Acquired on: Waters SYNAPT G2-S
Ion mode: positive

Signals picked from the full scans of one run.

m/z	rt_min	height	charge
445.082	31.20	5.4e2	-
177.112	31.20	4.6e2	-
369.281	31.20	4.3e2	-
357.014	31.24	9.7e2	-
415.035	31.24	8.1e2	-
299.272	31.24	7.8e2	-
1030.299	31.24	5.4e2	-
357.067	31.24	4.8e2	-
285.221	31.24	4.3e2	-
688.190	31.24	3.1e2	-
387.536	31.29	9.6e2	-
634.026	31.29	6.9e2	-
329.316	31.29	6.7e2	-
411.305	31.29	5.2e2	-
253.143	31.29	4.9e2	-
415.321	31.29	4.7e2	-
1003.279	31.29	4.2e2	-
521.562	31.29	3.3e2	-
663.447	31.33	9.7e2	-
293.174	31.33	6.2e2	-
369.277	31.33	6.1e2	-
662.440	31.33	5.0e2	-
153.127	31.33	4.1e2	-
373.061	31.33	4.1e2	-
550.433	31.33	4.0e2	-
367.241	31.36	9.4e2	-
298.310	31.36	7.8e2	-
297.239	31.36	6.8e2	-
493.532	31.36	6.2e2	-
370.350	31.36	5.9e2	-
744.537	31.36	5.7e2	-
131.086	31.36	4.8e2	-
494.498	31.36	4.3e2	-
267.230	31.36	3.5e2	-
658.504	31.39	7.7e2	-
449.299	31.39	6.3e2	-
656.484	31.39	6.0e2	-
507.547	31.39	5.9e2	-
612.464	31.39	5.6e2	-
531.958	31.39	5.4e2	-
551.430	31.39	4.6e2	-
520.514	31.39	3.8e2	-
217.105	31.42	9.4e2	-
433.329	31.42	8.5e2	-
337.272	31.42	8.0e2	-
145.102	31.42	7.2e2	-
129.055	31.42	6.6e2	-
161.132	31.42	5.3e2	-
702.530	31.42	5.2e2	-
177.090	31.42	4.5e2	-
533.531	31.42	3.4e2	-
261.127	31.46	8.0e2	-
514.373	31.46	7.2e2	-
527.431	31.46	6.8e2	-
372.064	31.46	6.2e2	-
1002.280	31.46	5.9e2	-
239.235	31.46	5.6e2	-
420.318	31.46	5.4e2	-
1028.309	31.46	5.1e2	-
311.253	31.46	4.5e2	-
409.308	31.46	4.5e2	-
568.442	31.46	4.3e2	-
763.219	31.46	4.0e2	-
383.311	31.46	3.9e2	-
584.555	31.46	3.3e2	-
730.562	31.51	9.4e2	-
367.334	31.51	8.6e2	-
259.205	31.51	8.3e2	-
441.481	31.51	8.2e2	-
371.100	31.51	7.8e2	-
656.492	31.51	6.5e2	-
298.046	31.51	6.0e2	-
134.118	31.51	6.0e2	-
793.081	31.51	5.9e2	-
1029.290	31.51	5.3e2	-
277.217	31.51	4.7e2	-
688.470	31.51	4.7e2	-
746.551	31.51	4.3e2	-
257.188	31.55	8.0e2	-
507.511	31.55	7.5e2	-
509.383	31.55	5.8e2	-
727.539	31.55	5.8e2	-
516.384	31.55	5.1e2	-
523.666	31.55	4.0e2	-
458.273	31.58	9.4e2	-
422.468	31.58	8.9e2	-
536.163	31.58	8.9e2	-
550.647	31.58	5.5e2	2
370.353	31.58	4.8e2	-
659.511	31.58	3.9e2	-
770.563	31.58	3.7e2	-
497.335	31.58	3.7e2	-
595.458	31.58	3.6e2	-
425.324	31.61	8.1e2	-
438.376	31.61	6.7e2	-
465.377	31.61	6.2e2	-
173.079	31.61	5.2e2	-
600.431	31.61	5.1e2	-
732.503	31.61	4.8e2	-
312.326	31.61	3.4e2	-
397.296	31.65	6.1e2	-
287.236	31.65	5.3e2	-
127.148	31.65	4.4e2	-
515.478	31.65	3.5e2	-
433.323	31.65	3.5e2	-
615.486	31.65	3.4e2	-
600.422	31.65	3.3e2	-
341.304	31.68	8.5e2	-
397.544	31.68	7.7e2	-
243.116	31.68	7.7e2	-
550.640	31.68	7.0e2	2
508.383	31.68	5.8e2	-
1078.305	31.68	4.6e2	-
1055.312	31.68	4.5e2	-
727.529	31.68	4.5e2	-
688.194	31.68	3.7e2	-
329.314	31.74	7.6e2	-
173.133	31.74	7.5e2	-
175.148	31.74	6.6e2	-
367.278	31.74	5.2e2	-
526.640	31.74	4.8e2	-
226.180	31.74	4.7e2	-
815.589	31.74	4.3e2	-
131.086	31.74	4.0e2	-
163.075	31.74	3.3e2	-
538.646	31.77	8.8e2	-
594.453	31.77	8.0e2	-
209.152	31.77	6.9e2	-
858.610	31.77	5.2e2	-
177.112	31.77	4.8e2	-
423.239	31.77	4.2e2	-
135.044	31.77	3.4e2	-
239.148	31.80	4.8e2	-
68.982	31.80	4.7e2	-
251.046	31.80	4.1e2	-
268.298	31.80	3.7e2	-
814.584	31.84	7.7e2	-
577.425	31.84	4.8e2	-
269.246	31.84	4.1e2	-
539.144	31.85	7.0e2	-
271.204	31.85	6.4e2	-
309.240	31.85	6.3e2	-
546.623	31.85	4.9e2	-
600.428	31.85	3.7e2	-
121.040	31.85	3.4e2	-
305.245	31.87	7.0e2	-
231.212	31.87	6.4e2	-
628.502	31.87	4.1e2	-
231.210	31.87	7.4e2	-
1054.308	31.87	6.0e2	-
411.018	31.87	5.3e2	-
570.461	31.87	4.7e2	-
469.321	31.87	4.1e2	-
459.274	31.87	4.0e2	-
771.556	31.88	5.2e2	-
546.631	31.88	5.1e2	2
395.220	31.88	3.6e2	-
324.287	31.88	3.3e2	-
422.341	31.88	3.2e2	-
110.009	31.89	7.1e2	-
182.962	31.89	6.1e2	-
594.443	31.89	5.4e2	-
263.235	31.89	4.5e2	-
427.278	31.89	3.4e2	-
185.117	31.89	3.2e2	-
759.228	31.90	5.3e2	-
429.238	31.90	3.9e2	-
346.271	31.90	3.2e2	-
419.317	31.90	8.1e2	-
101.009	31.90	4.5e2	-
401.237	31.90	3.8e2	-
528.650	31.90	7.7e2	-
324.291	31.90	5.5e2	-
241.237	31.90	5.1e2	-
472.291	31.90	3.7e2	-
85.101	31.90	3.5e2	-
424.423	31.90	3.4e2	-
107.086	31.90	3.3e2	-
258.279	31.93	6.6e2	-
421.332	31.93	5.1e2	-
401.361	31.93	6.9e2	-
251.043	31.94	3.5e2	-
125.986	31.94	3.3e2	-
770.563	31.95	4.2e2	-
515.648	31.95	9.0e2	-
526.432	31.96	4.8e2	-
523.156	31.96	3.4e2	-
150.112	31.96	4.8e2	-
538.650	31.96	5.2e2	-
247.241	31.97	3.7e2	-
401.235	31.97	3.6e2	-
421.350	31.98	5.3e2	-
421.333	31.98	4.3e2	-
526.428	31.98	4.8e2	-
173.078	31.98	3.5e2	-
268.261	31.99	4.7e2	-
387.539	32.00	4.3e2	-
482.405	32.00	3.8e2	-
502.636	32.00	5.9e2	-
516.153	32.00	4.3e2	-
516.160	32.02	5.4e2	-
110.009	32.02	5.2e2	-
269.096	32.02	3.9e2	-
515.143	32.02	3.7e2	-
529.667	32.02	4.1e2	-
194.117	32.02	3.7e2	-
230.889	32.02	3.7e2	-
161.095	32.03	3.3e2	-
411.023	32.03	3.4e2	-
540.159	32.03	6.6e2	-
222.906	32.03	4.1e2	-
238.884	32.04	6.2e2	-
501.635	32.04	6.0e2	-
258.280	32.04	3.8e2	-
441.296	32.05	5.8e2	-
522.661	32.05	4.8e2	2
400.363	32.06	3.4e2	-
224.903	32.06	3.4e2	-
528.157	32.07	6.7e2	-
502.140	32.07	5.9e2	-
792.069	32.07	3.3e2	-
107.960	32.07	6.8e2	-
502.133	32.08	4.0e2	-
97.969	32.08	7.6e2	-
151.949	32.08	5.9e2	-
411.016	32.08	3.7e2	-
528.652	32.09	3.6e2	-
222.906	32.09	4.1e2	-
141.959	32.09	3.8e2	-
240.880	32.09	3.5e2	-
149.953	32.10	7.6e2	-
242.880	32.10	3.2e2	-
109.959	32.11	4.8e2	-
238.881	32.12	3.8e2	-
515.659	32.14	4.7e2	-
522.663	32.14	3.7e2	-
217.105	32.14	3.9e2	-
194.894	32.14	3.2e2	-
515.145	32.14	5.8e2	-
68.982	32.17	3.8e2	-
279.092	32.21	5.3e2	1
194.116	32.21	3.2e2	-
149.953	32.22	5.0e2	-
501.636	32.23	5.4e2	-
209.191	32.24	4.5e2	-
502.146	32.24	3.7e2	-
171.149	32.25	6.1e2	-
217.105	32.28	3.4e2	-
528.159	32.28	3.1e2	-
501.643	32.28	3.5e2	2
214.916	32.29	4.9e2	-
101.008	32.32	3.9e2	-
177.125	32.34	3.6e2	-
110.008	32.35	3.9e2	-
182.962	32.35	4.3e2	-
279.097	32.35	4.1e2	-
177.129	32.36	4.6e2	-
194.117	32.41	3.5e2	-
214.918	32.42	4.4e2	-
161.095	32.42	3.7e2	-
101.008	32.43	3.8e2	-
110.009	32.45	3.2e2	-
198.939	32.46	4.4e2	-
199.180	32.48	3.2e2	-
214.918	32.51	3.2e2	-
279.094	32.52	4.8e2	-
171.150	32.56	5.4e2	-
198.941	32.56	3.9e2	-
279.096	32.58	4.8e2	-
97.969	32.58	3.5e2	-
161.096	32.64	3.5e2	-
84.960	32.69	6.5e2	-
182.962	32.69	3.9e2	-
235.169	32.75	5.2e2	-
194.118	32.77	4.9e2	-
84.960	32.79	7.4e2	-
171.149	32.84	4.5e2	-
194.118	32.86	3.7e2	-
279.093	32.86	6.0e2	-
101.008	32.91	3.2e2	-
235.169	32.93	3.6e2	-
279.092	33.05	5.1e2	-
198.940	33.07	3.9e2	-
235.168	33.09	4.3e2	-
198.940	33.09	3.8e2	-
279.097	33.22	3.2e2	-
194.117	33.28	3.5e2	-
149.023	33.29	6.1e2	-
84.960	33.30	7.7e2	-
235.168	33.30	3.7e2	-
101.008	33.32	3.4e2	-
235.170	33.36	3.7e2	-
235.167	33.37	3.2e2	-
171.149	33.45	3.9e2	-
101.008	33.45	3.5e2	-
198.939	33.46	3.7e2	-
84.960	33.50	8.2e2	-
198.941	33.52	3.7e2	-
279.094	33.62	4.4e2	-
194.117	33.63	3.4e2	-
235.169	33.70	3.6e2	-
194.119	33.73	3.1e2	-
171.148	33.74	4.1e2	-
214.916	33.74	4.0e2	-
279.096	33.77	3.2e2	-
279.089	33.79	3.5e2	-
84.960	33.80	5.0e2	-
235.169	33.84	3.2e2	-
171.150	33.87	3.9e2	-
163.039	33.88	7.2e2	-
198.940	33.94	3.5e2	-
171.149	33.96	3.9e2	-
194.118	33.99	3.1e2	-
279.094	33.99	4.4e2	-
84.960	34.02	4.5e2	-
149.023	34.02	5.7e2	-
235.168	34.13	3.7e2	-
279.093	34.17	4.7e2	-
84.960	34.18	4.6e2	-
171.149	34.22	3.5e2	-
235.167	34.22	3.3e2	-
279.093	34.27	4.0e2	-
177.127	34.31	3.6e2	-
279.091	34.32	4.7e2	-
171.149	34.36	3.2e2	-
214.917	34.40	4.0e2	-
84.960	34.41	5.7e2	-
149.023	34.48	6.4e2	-
163.036	34.48	4.2e2	-
171.149	34.49	3.4e2	-
194.117	34.49	3.3e2	-
149.023	34.58	5.0e2	-
279.093	34.64	3.6e2	-
84.960	34.64	4.2e2	-
235.167	34.65	4.0e2	-
198.940	34.66	3.7e2	-
279.093	34.73	4.2e2	-
235.168	34.77	5.2e2	-
163.039	34.80	5.3e2	-
149.023	34.80	5.2e2	-
198.940	34.85	3.6e2	-
235.171	34.87	3.3e2	1
194.118	34.93	3.8e2	-
149.023	34.93	5.6e2	-
163.039	34.95	5.7e2	-
198.940	35.02	4.2e2	-
101.009	35.04	3.4e2	-
84.960	35.05	5.3e2	-
171.149	35.05	3.7e2	-
163.041	35.06	3.5e2	-
163.039	35.12	6.3e2	-
279.093	35.12	3.9e2	-
194.118	35.15	3.1e2	-
198.940	35.16	4.1e2	1
101.009	35.21	3.3e2	-
214.915	35.30	3.3e2	-
214.918	35.31	3.4e2	-
149.023	35.32	5.1e2	-
279.093	35.43	4.1e2	-
279.093	35.52	4.2e2	-
198.941	35.53	4.0e2	-
84.960	35.55	4.4e2	-
171.149	35.65	3.5e2	-
182.962	35.66	4.2e2	-
84.960	35.68	4.9e2	-
198.938	35.68	3.5e2	-
235.171	35.70	3.5e2	-
163.040	35.70	4.7e2	-
279.093	35.71	4.1e2	-
198.940	35.71	3.4e2	-
194.117	35.73	3.6e2	-
194.118	35.77	4.0e2	-
163.041	35.79	6.3e2	1
84.959	35.82	5.4e2	-
163.039	35.87	5.3e2	-
194.117	35.89	3.8e2	-
279.092	35.91	4.2e2	-
194.116	35.96	3.5e2	-
235.167	35.97	3.6e2	-
194.119	35.97	3.3e2	-
279.094	35.99	3.8e2	-
198.941	36.01	3.3e2	-
163.039	36.08	4.3e2	-
149.023	36.09	5.9e2	-
194.119	36.09	3.5e2	-
163.041	36.16	3.3e2	-
171.149	36.18	3.2e2	-
171.149	36.28	4.7e2	-
163.039	36.28	5.1e2	-
235.170	36.29	3.2e2	-
279.089	36.32	3.6e2	-
101.009	36.33	3.1e2	-
84.960	36.36	4.5e2	-
84.960	36.39	4.4e2	-
235.169	36.42	5.1e2	-
163.040	36.42	4.4e2	-
198.938	36.43	3.3e2	-
101.008	36.44	3.3e2	-
171.149	36.46	5.3e2	-
279.092	36.46	4.5e2	-
